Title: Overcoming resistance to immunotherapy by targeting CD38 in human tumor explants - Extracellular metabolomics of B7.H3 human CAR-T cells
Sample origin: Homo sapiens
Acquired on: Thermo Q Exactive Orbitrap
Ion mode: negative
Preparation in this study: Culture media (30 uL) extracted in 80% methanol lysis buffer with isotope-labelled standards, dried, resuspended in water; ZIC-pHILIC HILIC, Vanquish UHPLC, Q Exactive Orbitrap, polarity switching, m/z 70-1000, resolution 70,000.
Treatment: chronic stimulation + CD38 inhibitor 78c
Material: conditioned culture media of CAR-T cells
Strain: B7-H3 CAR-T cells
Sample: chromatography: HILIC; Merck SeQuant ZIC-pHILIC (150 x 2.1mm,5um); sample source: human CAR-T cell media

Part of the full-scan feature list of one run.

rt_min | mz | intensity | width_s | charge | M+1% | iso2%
9.33 | 188.104 | 7.6e5 | 9 | - | - | -
9.33 | 299.024 | 5.7e5 | 8 | - | - | -
9.33 | 259.056 | 5.3e5 | 17 | - | - | -
9.33 | 372.970 | 4.9e5 | 7 | - | - | -
9.33 | 87.045 | 4.1e5 | 22 | - | - | -
9.33 | 454.136 | 3.6e5 | 9 | - | - | -
9.33 | 183.035 | 2.9e5 | 7 | - | - | -
9.33 | 256.236 | 2.8e5 | 13 | - | - | -
9.33 | 171.077 | 2.8e5 | 6 | - | - | -
9.33 | 335.079 | 2.7e5 | 8 | - | - | -
9.35 | 292.058 | 1.3e6 | 8 | - | - | -
9.35 | 319.078 | 1.2e6 | 9 | - | - | -
9.35 | 267.047 | 9.2e5 | 11 | - | - | -
9.35 | 294.993 | 8.7e5 | 8 | - | - | -
9.35 | 108.045 | 8.1e5 | 53 | - | - | -
9.35 | 98.025 | 7.8e5 | 96 | - | - | -
9.35 | 121.029 | 7.3e5 | 82 | - | - | -
9.35 | 145.042 | 7.0e5 | 11 | - | - | -
9.35 | 145.082 | 5.5e5 | 8 | - | - | -
9.35 | 217.082 | 4.3e5 | 9 | - | - | -
9.35 | 153.067 | 3.2e5 | 25 | - | - | -
9.35 | 359.070 | 3.2e5 | 8 | - | - | -
9.35 | 289.067 | 2.9e5 | 11 | - | - | -
9.35 | 185.041 | 2.7e5 | 8 | - | - | -
9.37 | 293.098 | 2.7e6 | 11 | 1 | 13 | -
9.37 | 130.998 | 9.2e5 | 21 | - | - | -
9.37 | 337.088 | 8.2e5 | 9 | - | - | -
9.37 | 395.063 | 6.3e5 | 9 | - | - | -
9.37 | 126.019 | 3.8e5 | 30 | - | - | -
9.37 | 460.109 | 3.3e5 | 6 | - | - | -
9.37 | 242.012 | 3.2e5 | 10 | - | - | -
9.37 | 342.068 | 2.9e5 | 8 | - | - | -
9.37 | 128.048 | 2.7e5 | 11 | - | - | -
9.39 | 82.030 | 2.8e6 | 15 | - | - | -
9.39 | 142.998 | 2.6e6 | 11 | - | - | -
9.39 | 100.040 | 1.4e6 | 18 | - | - | -
9.39 | 126.003 | 9.9e5 | 9 | - | - | -
9.39 | 311.109 | 7.5e5 | 10 | - | - | -
9.39 | 208.985 | 7.1e5 | 15 | - | - | -
9.39 | 257.077 | 6.3e5 | 8 | - | - | -
9.39 | 467.148 | 4.2e5 | 7 | - | - | -
9.39 | 117.036 | 3.6e5 | 31 | - | - | -
9.39 | 164.035 | 3.0e5 | 11 | - | - | -
9.39 | 209.093 | 2.6e5 | 17 | - | - | -
9.41 | 228.993 | 9.2e5 | 15 | - | - | -
9.41 | 343.076 | 8.4e5 | 9 | - | - | -
9.41 | 348.062 | 8.3e5 | 10 | - | - | -
9.41 | 374.053 | 6.6e5 | 11 | - | - | -
9.41 | 111.020 | 5.9e5 | 6 | - | - | -
9.41 | 329.031 | 5.5e5 | 10 | - | - | -
9.41 | 278.042 | 4.5e5 | 6 | - | - | -
9.41 | 450.105 | 4.0e5 | 7 | - | - | -
9.41 | 203.067 | 4.0e5 | 16 | - | - | -
9.41 | 315.071 | 3.6e5 | 5 | - | - | -
9.41 | 429.048 | 3.1e5 | 13 | - | - | -
9.43 | 175.031 | 2.3e6 | 13 | - | - | -
9.43 | 175.014 | 1.1e6 | 11 | - | - | -
9.43 | 335.042 | 9.6e5 | 13 | - | - | -
9.43 | 305.062 | 7.3e5 | 7 | - | - | -
9.43 | 357.027 | 5.8e5 | 8 | - | - | -
9.43 | 323.072 | 5.1e5 | 7 | - | - | -
9.43 | 341.072 | 4.9e5 | 11 | - | - | -
9.43 | 345.026 | 4.6e5 | 10 | - | - | -
9.43 | 391.051 | 4.2e5 | 10 | - | - | -
9.43 | 271.003 | 3.8e5 | 9 | - | - | -
9.43 | 318.051 | 3.5e5 | 7 | - | - | -
9.43 | 188.020 | 3.5e5 | 18 | - | - | -
9.43 | 373.057 | 2.8e5 | 8 | - | - | -
9.45 | 201.021 | 1.7e6 | 11 | - | - | -
9.45 | 285.081 | 1.4e6 | 10 | - | - | -
9.45 | 300.039 | 1.1e6 | 9 | - | - | -
9.45 | 319.047 | 1.1e6 | 11 | - | - | -
9.45 | 437.019 | 5.8e5 | 9 | - | - | -
9.45 | 123.902 | 4.4e5 | 47 | - | - | -
9.45 | 344.043 | 4.3e5 | 11 | - | - | -
9.45 | 189.004 | 4.0e5 | 17 | - | - | -
9.45 | 442.120 | 3.2e5 | 7 | - | - | -
9.45 | 138.056 | 2.9e5 | 26 | - | - | -
9.45 | 169.002 | 2.8e5 | 8 | - | - | -
9.45 | 334.046 | 2.8e5 | 9 | - | - | -
9.47 | 153.028 | 2.1e6 | 11 | - | - | -
9.47 | 339.057 | 2.0e6 | 13 | 1 | 16 | -
9.47 | 346.046 | 1.0e6 | 8 | - | - | -
9.47 | 278.002 | 8.5e5 | 11 | - | - | -
9.47 | 253.002 | 8.5e5 | 16 | - | - | -
9.47 | 322.021 | 8.0e5 | 8 | - | - | -
9.47 | 132.043 | 7.3e5 | 9 | - | - | -
9.47 | 278.051 | 7.1e5 | 10 | - | - | -
9.47 | 365.036 | 5.9e5 | 11 | - | - | -
9.47 | 307.030 | 4.2e5 | 13 | - | - | -
9.47 | 325.041 | 3.9e5 | 14 | - | - | -
9.47 | 366.067 | 3.7e5 | 18 | - | - | -
9.47 | 453.099 | 3.7e5 | 16 | - | - | -
9.47 | 321.013 | 3.5e5 | 8 | - | - | -
9.47 | 157.123 | 3.5e5 | 98 | - | - | -
9.47 | 393.048 | 3.0e5 | 44 | - | - | -
9.49 | 316.035 | 2.5e6 | 11 | - | - | -
9.49 | 329.060 | 1.8e6 | 9 | - | - | -
9.49 | 373.038 | 1.7e6 | 9 | - | - | -
9.49 | 255.232 | 1.1e6 | 234 | - | - | -
9.49 | 309.046 | 8.4e5 | 20 | - | - | -
9.49 | 129.055 | 5.9e5 | 54 | - | - | -
9.49 | 372.030 | 4.4e5 | 9 | - | - | -
9.49 | 234.991 | 3.4e5 | 17 | - | - | -
9.49 | 355.979 | 2.8e5 | 14 | - | - | -
9.51 | 356.975 | 8.4e5 | 17 | - | - | -
9.51 | 222.043 | 5.5e5 | 13 | - | - | -
9.51 | 197.006 | 5.3e5 | 11 | - | - | -
9.51 | 200.024 | 4.6e5 | 10 | - | - | -
9.51 | 577.567 | 4.3e5 | 18 | 3 | 75 | -
9.51 | 350.049 | 2.9e5 | 9 | - | - | -
9.51 | 96.009 | 2.6e5 | 68 | - | - | -
9.53 | 452.095 | 1.3e6 | 15 | - | - | -
9.53 | 323.028 | 6.5e5 | 15 | - | - | -
9.53 | 174.963 | 5.9e5 | 15 | - | - | -
9.53 | 507.078 | 2.9e5 | 6 | - | - | -
9.53 | 255.113 | 2.8e5 | 14 | - | - | -
9.55 | 130.087 | 2.8e6 | 26 | - | - | -
9.55 | 309.080 | 8.7e5 | 29 | - | - | -
9.55 | 166.054 | 7.8e5 | 94 | - | - | -
9.55 | 175.049 | 6.0e5 | 5 | - | - | -
9.55 | 337.077 | 5.9e5 | 9 | - | - | -
9.55 | 355.051 | 3.2e5 | 26 | - | - | -
9.55 | 346.137 | 3.0e5 | 3 | - | - | -
9.55 | 157.050 | 2.9e5 | 16 | - | - | -
9.55 | 347.026 | 2.9e5 | 16 | - | - | -
9.56 | 100.985 | 7.7e5 | 77 | - | - | -
9.56 | 866.357 | 7.4e5 | 15 | 2 | 79 | -
9.56 | 123.056 | 5.0e5 | 40 | - | - | -
9.56 | 432.673 | 3.8e5 | 15 | 2 | 51 | -
9.56 | 432.923 | 2.9e5 | 16 | - | - | -
9.60 | 340.125 | 6.5e5 | 9 | - | - | -
9.60 | 349.041 | 6.1e5 | 18 | - | - | -
9.60 | 201.099 | 3.8e5 | 10 | - | - | -
9.62 | 154.947 | 6.4e5 | 70 | - | - | -
9.62 | 243.062 | 4.4e5 | 15 | - | - | -
9.62 | 327.046 | 3.1e5 | 14 | - | - | -
9.64 | 324.093 | 1.2e6 | 12 | 1 | 15 | -
9.64 | 385.062 | 1.2e6 | 12 | 1 | 17 | -
9.64 | 170.993 | 1.0e6 | 45 | - | - | -
9.64 | 194.045 | 5.4e5 | 10 | - | - | -
9.66 | 265.082 | 1.3e6 | 13 | - | - | -
9.68 | 193.035 | 5.9e5 | 17 | - | - | -
9.70 | 177.040 | 2.0e6 | 13 | - | - | -
9.70 | 337.041 | 1.6e6 | 22 | 1 | 14 | -
9.70 | 343.030 | 6.4e5 | 20 | - | - | -
9.70 | 257.030 | 4.0e5 | 18 | - | - | -
9.70 | 577.233 | 4.0e5 | 18 | - | - | -
9.70 | 291.072 | 3.7e5 | 14 | - | - | -
9.70 | 258.920 | 3.5e5 | 58 | - | - | -
9.70 | 248.049 | 3.2e5 | 20 | - | - | -
9.70 | 152.980 | 2.8e5 | 12 | - | - | -
9.70 | 289.067 | 2.8e5 | 21 | - | - | -
9.72 | 323.062 | 2.5e6 | 26 | 1 | 14 | -
9.72 | 133.014 | 2.1e6 | 38 | - | - | -
9.72 | 201.040 | 1.1e6 | 15 | - | - | -
9.72 | 231.059 | 8.8e5 | 6 | - | - | -
9.72 | 146.017 | 8.3e5 | 15 | - | - | -
9.72 | 171.030 | 7.7e5 | 13 | - | - | -
9.72 | 257.033 | 7.4e5 | 9 | - | - | -
9.72 | 153.019 | 5.5e5 | 17 | - | - | -
9.72 | 175.061 | 5.4e5 | 12 | - | - | -
9.72 | 364.985 | 3.4e5 | 10 | - | - | -
9.72 | 220.028 | 3.3e5 | 18 | - | - | -
9.72 | 278.033 | 3.1e5 | 12 | - | - | -
9.72 | 208.009 | 2.9e5 | 12 | - | - | -
9.72 | 295.093 | 2.9e5 | 14 | - | - | -
9.74 | 119.035 | 2.4e6 | 45 | - | - | -
9.74 | 209.030 | 2.3e6 | 15 | 1 | 8 | -
9.74 | 251.040 | 7.2e5 | 25 | - | - | -
9.74 | 285.986 | 5.5e5 | 10 | - | - | -
9.74 | 236.987 | 4.8e5 | 13 | - | - | -
9.74 | 245.046 | 4.5e5 | 9 | - | - | -
9.74 | 284.098 | 4.3e5 | 9 | - | - | -
9.74 | 204.051 | 3.7e5 | 12 | - | - | -
9.74 | 144.027 | 3.1e5 | 9 | - | - | -
9.74 | 288.053 | 2.9e5 | 8 | - | - | -
9.74 | 401.057 | 2.8e5 | 16 | - | - | -
9.76 | 219.051 | 2.2e6 | 10 | 1 | 9 | -
9.76 | 365.053 | 1.6e6 | 15 | 1 | 15 | -
9.76 | 382.100 | 7.4e5 | 9 | - | - | -
9.76 | 217.063 | 6.0e5 | 7 | - | - | -
9.76 | 364.057 | 4.8e5 | 15 | - | - | -
9.76 | 234.061 | 4.7e5 | 12 | - | - | -
9.76 | 200.056 | 3.4e5 | 17 | - | - | -
9.76 | 292.083 | 3.2e5 | 12 | - | - | -
9.76 | 295.052 | 3.0e5 | 5 | - | - | -
9.76 | 191.010 | 2.7e5 | 21 | - | - | -
9.76 | 306.054 | 2.7e5 | 17 | - | - | -
9.78 | 246.042 | 1.9e6 | 10 | - | - | -
9.78 | 390.981 | 1.5e6 | 22 | 1 | 15 | -
9.78 | 304.048 | 1.5e6 | 8 | - | - | -
9.78 | 203.019 | 1.3e6 | 13 | 1 | 10 | -
9.78 | 383.046 | 1.1e6 | 31 | - | - | -
9.78 | 379.068 | 1.1e6 | 16 | 1 | 16 | -
9.78 | 276.053 | 7.4e5 | 9 | - | - | -
9.78 | 333.027 | 7.3e5 | 31 | - | - | -
9.78 | 198.954 | 7.3e5 | 61 | - | - | -
9.78 | 273.070 | 7.2e5 | 6 | - | - | -
9.78 | 159.041 | 5.1e5 | 21 | - | - | -
